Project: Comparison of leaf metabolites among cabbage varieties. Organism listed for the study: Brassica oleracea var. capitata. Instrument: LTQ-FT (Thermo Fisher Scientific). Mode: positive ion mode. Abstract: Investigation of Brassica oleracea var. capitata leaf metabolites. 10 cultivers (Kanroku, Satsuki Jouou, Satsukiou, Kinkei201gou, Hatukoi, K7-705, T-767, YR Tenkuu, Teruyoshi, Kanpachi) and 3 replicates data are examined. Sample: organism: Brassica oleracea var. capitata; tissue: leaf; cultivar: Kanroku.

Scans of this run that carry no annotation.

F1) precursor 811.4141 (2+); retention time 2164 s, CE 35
666.0287 (128), 680.1163 (445), 680.9902 (87), 722.6221 (126), 723.5192 (40), 727.7370 (51), 736.6010 (999), 737.4593 (190), 788.1182 (207), 788.8892 (44), 793.1781 (72), 793.9958 (51), 1065.4929 (70), 1066.5225 (44), 1164.5251 (149), 1165.5670 (124), 1221.6824 (55), 1222.6050 (49)

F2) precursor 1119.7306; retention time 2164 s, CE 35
627.5046 (214), 687.9091 (213), 706.4591 (217), 744.3940 (68), 795.0220 (112), 811.5452 (448), 828.2292 (122), 877.6105 (849), 944.2870 (195), 957.4641 (987), 1030.5613 (97), 1073.4504 (404), 1078.2172 (487), 1092.7537 (165), 1101.6846 (999)

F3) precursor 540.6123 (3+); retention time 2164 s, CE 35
214.1233 (228), 239.0584 (194), 274.1448 (269), 327.0032 (345), 333.3260 (174), 336.1835 (246), 352.1942 (379), 355.0251 (263), 418.5652 (298), 463.3381 (368), 469.2352 (216), 475.9641 (425), 479.7838 (903), 485.6353 (960), 497.2355 (822), 522.2804 (999), 523.2164 (741), 865.4488 (158)

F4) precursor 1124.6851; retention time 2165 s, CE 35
994.5344 (48), 995.6605 (72), 1038.6017 (48), 1065.6423 (634), 1066.6255 (999), 1096.7286 (39), 1105.6257 (123), 1106.6355 (235)

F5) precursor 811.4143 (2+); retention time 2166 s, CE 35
666.1103 (209), 680.0932 (688), 680.9414 (184), 722.6740 (165), 727.7576 (71), 736.3109 (754), 736.9914 (999), 788.1981 (266), 789.0718 (71), 793.1447 (89), 794.0456 (95), 801.6494 (66), 1065.4855 (93), 1066.4993 (73), 1164.5054 (205), 1165.6132 (145), 1221.5428 (87), 1222.6204 (94)

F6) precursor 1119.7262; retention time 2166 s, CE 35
441.4161 (140), 484.1695 (160), 736.5248 (226), 795.4384 (999), 878.5989 (258), 893.2144 (138), 948.9774 (294), 957.4496 (648), 971.8400 (134), 1006.8743 (88), 1008.6270 (161), 1016.9998 (254), 1024.7137 (285), 1053.3940 (373), 1075.8333 (688), 1087.0225 (189)

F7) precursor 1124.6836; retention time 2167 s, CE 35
994.5416 (70), 995.5405 (73), 1037.6367 (33), 1038.6238 (46), 1065.6917 (999), 1066.6222 (944), 1095.6154 (36), 1096.6742 (37), 1105.6770 (233), 1106.6335 (245)

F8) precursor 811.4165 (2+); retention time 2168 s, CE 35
666.0925 (89), 679.8168 (229), 680.4897 (292), 722.6994 (117), 727.7713 (43), 736.6188 (999), 737.4526 (201), 787.8546 (94), 788.4986 (116), 793.1534 (57), 794.0685 (51), 801.7645 (54), 1065.4233 (75), 1164.4940 (137), 1165.5548 (115), 1166.5448 (44), 1221.6257 (60), 1222.6079 (52)

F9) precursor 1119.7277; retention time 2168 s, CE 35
340.1258 (563), 572.3876 (178), 616.9203 (331), 621.0233 (356), 636.2882 (999), 705.2515 (479), 795.1270 (257), 811.0590 (368), 829.1482 (683), 849.1874 (623), 903.4211 (877), 957.3019 (336), 962.6649 (211), 982.2046 (485), 1031.4147 (162), 1061.3555 (505), 1091.8239 (589), 1101.4337 (192)

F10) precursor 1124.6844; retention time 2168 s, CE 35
994.5659 (54), 995.5775 (76), 1038.7124 (33), 1065.7094 (773), 1066.6541 (999), 1096.6184 (37), 1105.6062 (184), 1106.6721 (255)

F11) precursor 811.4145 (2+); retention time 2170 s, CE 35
666.0366 (155), 679.8366 (303), 680.5189 (549), 722.7524 (234), 736.3106 (692), 737.0218 (999), 788.1199 (294), 788.9605 (67), 793.2200 (87), 794.1392 (93), 801.6656 (67), 994.4854 (63), 1065.3948 (100), 1066.5006 (62), 1164.5424 (221), 1165.5614 (165), 1221.6256 (97), 1222.6689 (63)

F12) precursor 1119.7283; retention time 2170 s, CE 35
537.4693 (571), 683.6749 (438), 756.7631 (811), 794.0319 (90), 957.2640 (386), 972.4316 (233), 1006.8706 (70), 1007.7330 (331), 1019.3481 (444), 1027.2426 (488), 1061.7959 (551), 1073.7659 (301), 1092.1829 (587), 1101.7245 (999)

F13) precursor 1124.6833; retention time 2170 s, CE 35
994.5543 (76), 995.6165 (65), 1038.6309 (34), 1065.6707 (999), 1066.6279 (949), 1095.7644 (35), 1096.7103 (32), 1105.6436 (234), 1106.6830 (240)

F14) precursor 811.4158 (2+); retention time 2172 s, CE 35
665.8785 (52), 666.5245 (48), 680.1040 (420), 681.0853 (69), 722.5931 (115), 728.0998 (39), 736.7083 (999), 787.8788 (106), 788.5905 (115), 793.2952 (67), 794.1081 (40), 801.7914 (48), 1065.4944 (56), 1066.5117 (43), 1164.5591 (142), 1165.5645 (74), 1221.5090 (52), 1222.6091 (44)

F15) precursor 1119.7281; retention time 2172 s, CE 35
722.4937 (345), 731.5724 (378), 747.4587 (221), 777.1752 (197), 792.3484 (427), 795.3848 (188), 829.5398 (517), 910.7129 (647), 957.5984 (599), 992.4680 (265), 1008.9604 (311), 1009.9041 (596), 1028.6975 (567), 1046.9540 (66), 1073.5908 (148), 1087.4639 (999), 1101.2651 (889)

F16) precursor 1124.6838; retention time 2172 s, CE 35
994.5874 (49), 995.5769 (63), 1038.7463 (34), 1065.6519 (674), 1066.6184 (999), 1096.6965 (34), 1105.7742 (164), 1106.7177 (221)

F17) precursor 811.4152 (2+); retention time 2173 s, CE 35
666.1288 (186), 680.0787 (719), 680.9741 (126), 722.3846 (95), 723.1736 (120), 727.8919 (104), 736.3492 (812), 737.1271 (999), 787.7790 (170), 788.5444 (182), 793.2410 (122), 802.1581 (49), 994.3945 (53), 1065.5029 (115), 1164.5354 (261), 1165.5516 (161), 1221.6335 (105), 1222.6376 (91)

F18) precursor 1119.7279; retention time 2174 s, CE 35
415.1076 (999), 561.0107 (330), 683.4872 (466), 715.1719 (356), 730.5699 (768), 763.3157 (621), 795.0798 (613), 795.7677 (366), 841.1367 (528), 957.6405 (680), 1005.7793 (525), 1006.8282 (560), 1028.4661 (384), 1031.6755 (613), 1055.1981 (582), 1091.3811 (814), 1091.9858 (954), 1092.8108 (594)

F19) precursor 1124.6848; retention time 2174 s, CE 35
994.5968 (78), 995.7102 (68), 1037.6125 (30), 1038.7578 (38), 1065.6473 (895), 1066.6526 (999), 1105.6938 (199), 1106.6528 (262)

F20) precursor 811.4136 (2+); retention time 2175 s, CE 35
665.9802 (199), 680.0759 (776), 681.0601 (85), 722.4233 (104), 723.0933 (115), 727.6784 (92), 736.4045 (900), 737.0585 (999), 788.1285 (319), 789.0529 (68), 793.1264 (98), 793.9094 (81), 802.1359 (78), 1065.4927 (115), 1066.4943 (73), 1164.5961 (242), 1165.5947 (165), 1221.5498 (90)

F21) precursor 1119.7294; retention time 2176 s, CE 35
425.5223 (169), 618.2664 (325), 634.3834 (345), 685.0884 (569), 778.0297 (321), 795.3099 (401), 828.3403 (211), 882.4980 (114), 957.2489 (620), 1008.6807 (872), 1026.9091 (999), 1061.8005 (130), 1075.6296 (329), 1093.5084 (113)

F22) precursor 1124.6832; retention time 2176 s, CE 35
994.5415 (67), 995.6389 (67), 1038.6986 (32), 1065.6730 (851), 1066.6360 (999), 1096.6353 (46), 1105.6466 (185), 1106.6411 (261)

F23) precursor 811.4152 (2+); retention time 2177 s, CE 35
666.1920 (151), 680.1135 (552), 680.9239 (99), 722.5818 (123), 723.4763 (51), 736.6384 (999), 737.4818 (271), 787.7797 (65), 788.5739 (173), 793.2553 (53), 794.0931 (74), 802.0911 (75), 1065.4537 (66), 1066.4143 (68), 1164.5361 (131), 1165.5787 (126), 1221.6086 (70), 1222.6250 (69)

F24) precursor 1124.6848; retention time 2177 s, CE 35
994.5854 (78), 995.7024 (67), 1037.6270 (31), 1038.7141 (37), 1065.6088 (972), 1066.6328 (999), 1095.6731 (35), 1105.7102 (227), 1106.7340 (255)

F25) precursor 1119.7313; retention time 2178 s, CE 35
387.2853 (574), 654.6779 (619), 779.3236 (217), 795.1906 (926), 809.4077 (634), 850.8605 (999), 971.1835 (574), 1089.8931 (254), 1090.7584 (380), 1091.7069 (585), 1101.5643 (307)

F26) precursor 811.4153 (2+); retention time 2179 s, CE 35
666.0934 (120), 680.1295 (496), 680.9421 (93), 722.6348 (116), 736.5984 (999), 737.4681 (177), 788.1485 (154), 788.9935 (41), 793.2379 (65), 794.0422 (39), 801.7178 (48), 994.4440 (39), 1065.5428 (67), 1066.5742 (36), 1164.5554 (131), 1165.5757 (102), 1221.5309 (50), 1222.6273 (45)

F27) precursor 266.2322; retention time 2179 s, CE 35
173.9779 (32), 202.0950 (628), 223.0112 (40), 238.0702 (826), 249.0890 (999), 250.2330 (71), 251.1098 (105)

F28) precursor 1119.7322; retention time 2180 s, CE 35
503.4639 (186), 682.5128 (208), 790.1504 (181), 794.3570 (206), 795.5774 (187), 831.0364 (471), 848.1410 (96), 859.1390 (224), 957.1041 (279), 987.3024 (73), 994.5172 (188), 996.1969 (467), 1008.9565 (167), 1031.5133 (59), 1075.3348 (211), 1091.6765 (145), 1092.7755 (148), 1101.2041 (999)

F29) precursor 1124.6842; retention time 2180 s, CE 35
994.5894 (80), 995.6919 (76), 1037.6267 (33), 1038.6421 (45), 1065.6637 (999), 1066.6455 (925), 1095.6919 (32), 1096.7532 (35), 1105.6954 (245), 1106.6577 (226)

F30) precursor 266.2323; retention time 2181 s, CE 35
166.0065 (113), 167.1169 (55), 174.0164 (62), 202.0040 (457), 238.0587 (870), 249.0751 (999), 250.1720 (95), 251.0437 (215)

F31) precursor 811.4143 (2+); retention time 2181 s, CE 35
666.0895 (139), 680.0757 (500), 680.8788 (66), 722.6204 (116), 727.7357 (51), 736.5922 (999), 737.4122 (183), 788.1760 (209), 789.1209 (44), 793.2589 (74), 794.0196 (41), 801.8101 (79), 1065.5330 (63), 1066.5676 (44), 1164.5625 (164), 1165.5734 (95), 1221.5300 (70), 1222.5835 (56)

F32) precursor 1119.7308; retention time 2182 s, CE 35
357.2678 (574), 529.4249 (457), 761.4432 (999), 777.2811 (533), 782.6300 (901), 795.2686 (458), 828.6848 (363), 876.3472 (128), 936.1899 (86), 957.3264 (425), 1008.6711 (150), 1057.5548 (166), 1083.5674 (348), 1086.9863 (354), 1091.4128 (985), 1102.3098 (817)

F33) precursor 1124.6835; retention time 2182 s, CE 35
994.6351 (52), 995.5922 (75), 1038.6890 (34), 1065.6427 (665), 1066.6392 (999), 1096.5516 (40), 1105.6426 (139), 1106.5989 (273)

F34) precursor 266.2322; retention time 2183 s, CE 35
167.0340 (44), 173.9290 (31), 201.9966 (375), 223.1645 (36), 237.9961 (597), 239.1235 (49), 249.0198 (999), 250.1698 (62), 251.1090 (168), 253.1918 (32)

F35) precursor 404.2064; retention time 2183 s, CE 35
194.8762 (202), 224.0706 (643), 260.1120 (191), 282.9684 (487), 287.2162 (392), 292.1753 (999), 301.1334 (350), 303.9508 (233), 354.7554 (479), 361.3576 (289), 374.9673 (244), 376.3924 (353), 387.1480 (423)

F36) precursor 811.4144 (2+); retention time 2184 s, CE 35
666.2314 (168), 680.1382 (629), 681.0010 (178), 722.7446 (206), 736.4500 (719), 737.0790 (999), 737.9892 (81), 788.2069 (265), 789.0090 (68), 793.8677 (124), 802.1175 (62), 1065.4951 (96), 1066.4878 (113), 1164.5325 (162), 1165.5552 (199), 1166.5732 (77), 1221.8016 (90), 1222.6531 (73)

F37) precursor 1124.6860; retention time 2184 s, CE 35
994.5945 (40), 995.6028 (79), 1038.6182 (34), 1065.6208 (605), 1066.6274 (999), 1096.6356 (35), 1105.7815 (161), 1106.6938 (192)

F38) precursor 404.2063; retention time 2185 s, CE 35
330.1718 (49), 331.8122 (31), 387.0673 (999), 395.3643 (40)

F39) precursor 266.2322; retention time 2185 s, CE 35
166.0298 (132), 166.9850 (73), 174.0629 (46), 201.9933 (480), 223.0582 (58), 237.9425 (981), 248.9878 (999), 250.0229 (120), 251.0549 (187)

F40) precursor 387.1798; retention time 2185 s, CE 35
119.0654 (431), 129.0013 (33), 145.1223 (189), 157.1411 (46), 203.1540 (33), 223.0429 (48), 233.0115 (191), 245.1696 (181), 263.0809 (639), 265.1534 (425), 281.1180 (999), 369.2219 (134)

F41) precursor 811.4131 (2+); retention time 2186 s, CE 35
666.1323 (151), 679.8541 (196), 680.4930 (364), 723.2206 (100), 727.6761 (49), 736.6426 (999), 737.4658 (216), 787.8607 (57), 788.5165 (146), 793.2232 (48), 793.9733 (55), 801.7578 (50), 1065.5334 (66), 1066.5520 (61), 1164.5616 (159), 1165.5642 (159), 1221.6680 (52), 1222.5660 (60)

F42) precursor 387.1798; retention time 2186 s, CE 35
119.1185 (395), 127.0006 (352), 137.1499 (89), 145.0621 (92), 203.0115 (71), 223.2412 (67), 232.9832 (202), 245.0736 (150), 262.9888 (627), 265.0994 (243), 281.1021 (999), 369.1933 (108)

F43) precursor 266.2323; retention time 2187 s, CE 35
165.9911 (190), 167.1142 (121), 174.1342 (69), 175.0344 (37), 201.9585 (638), 202.9028 (56), 223.0384 (99), 238.0881 (999), 238.9992 (36), 248.9818 (807), 250.0800 (188), 251.1528 (240), 254.2130 (34)

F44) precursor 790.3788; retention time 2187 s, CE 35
299.2054 (244), 480.3272 (244), 481.4974 (226), 529.6438 (168), 552.7080 (309), 553.6774 (999), 554.9512 (179), 559.1087 (171), 604.3212 (352), 605.7480 (180), 628.7328 (229), 657.8616 (326), 686.7163 (179), 691.2880 (296), 692.1736 (361), 716.5738 (263), 771.2698 (259), 772.3470 (420)

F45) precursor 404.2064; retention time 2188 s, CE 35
386.9650 (999)

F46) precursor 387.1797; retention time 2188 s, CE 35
119.1577 (445), 127.1286 (441), 144.9862 (126), 203.0497 (69), 223.0678 (35), 233.0532 (263), 245.0747 (166), 263.1128 (668), 265.1973 (318), 281.1030 (999), 369.1384 (193)

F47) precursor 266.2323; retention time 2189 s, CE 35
166.0842 (68), 174.1336 (42), 202.0214 (345), 237.9592 (662), 249.0314 (999), 250.0541 (42), 251.1129 (81)

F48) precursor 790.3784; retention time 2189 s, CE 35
314.3029 (336), 436.4644 (257), 441.3226 (448), 539.5273 (345), 574.4542 (245), 588.5150 (388), 591.3173 (271), 599.1516 (253), 604.4592 (424), 628.3244 (691), 649.6077 (390), 677.7927 (302), 678.4826 (302), 692.3463 (999), 740.6998 (366), 758.3207 (720), 771.9575 (360), 772.7863 (403)

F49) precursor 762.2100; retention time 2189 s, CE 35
266.1451 (37), 308.0421 (530), 333.2603 (163), 375.9255 (999), 576.4959 (59), 649.4724 (73), 663.6414 (42), 664.6029 (31), 743.6321 (49)

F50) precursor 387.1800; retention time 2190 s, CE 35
119.1432 (418), 127.1324 (383), 137.0044 (117), 145.1251 (145), 203.2538 (55), 223.2184 (30), 233.0312 (225), 245.0850 (144), 263.0456 (650), 265.0779 (376), 281.0048 (999), 369.1440 (193)

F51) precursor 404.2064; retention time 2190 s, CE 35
386.9975 (999)

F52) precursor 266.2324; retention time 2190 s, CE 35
166.0925 (41), 174.1828 (32), 202.0995 (261), 238.0475 (428), 249.0133 (999), 250.0700 (33), 250.9710 (72)

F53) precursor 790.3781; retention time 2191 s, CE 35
270.9089 (386), 398.4473 (232), 529.3230 (293), 543.7221 (586), 553.6499 (391), 557.8388 (815), 577.5527 (225), 579.3570 (222), 609.1796 (290), 659.4050 (210), 674.5665 (293), 677.5838 (218), 678.3876 (398), 692.3615 (276), 758.6348 (280), 771.4616 (999), 772.4196 (419), 773.3860 (549)

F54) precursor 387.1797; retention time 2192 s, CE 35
119.0690 (428), 127.0092 (354), 137.0720 (111), 145.1181 (104), 173.1231 (48), 203.2118 (44), 233.0434 (200), 245.0721 (168), 263.0672 (641), 265.0764 (310), 281.1808 (999), 369.2188 (174)

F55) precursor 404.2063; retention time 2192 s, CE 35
387.1805 (999)

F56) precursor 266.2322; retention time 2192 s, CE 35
166.1393 (59), 167.1584 (35), 174.0055 (62), 201.9975 (382), 237.9574 (598), 249.0459 (999), 250.9489 (90)

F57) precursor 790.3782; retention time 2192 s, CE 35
292.0103 (186), 481.5018 (270), 529.3794 (192), 553.6707 (999), 559.0969 (181), 573.8040 (152), 605.5294 (308), 608.0305 (161), 610.3253 (164), 650.6926 (210), 667.2262 (199), 674.4833 (139), 677.4932 (158), 678.3847 (319), 692.4883 (193), 772.0286 (654), 772.7415 (216), 773.5441 (184)

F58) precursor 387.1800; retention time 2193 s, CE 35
119.1617 (426), 127.1370 (404), 137.1782 (114), 145.1110 (69), 173.0510 (33), 203.1123 (57), 215.1021 (31), 223.1248 (42), 233.0864 (240), 245.1171 (182), 263.1342 (582), 265.2110 (327), 281.0619 (999), 283.1917 (36), 369.1097 (248)

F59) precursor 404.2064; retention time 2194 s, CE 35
137.1398 (104), 204.0161 (215), 279.2018 (333), 304.0845 (196), 359.3318 (75), 376.1166 (119), 386.2608 (317), 387.1243 (999)

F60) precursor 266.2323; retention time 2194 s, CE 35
165.9687 (78), 167.0802 (60), 174.0783 (74), 202.0598 (531), 223.0842 (41), 237.9519 (999), 249.0374 (337), 250.0329 (95), 251.0539 (122)
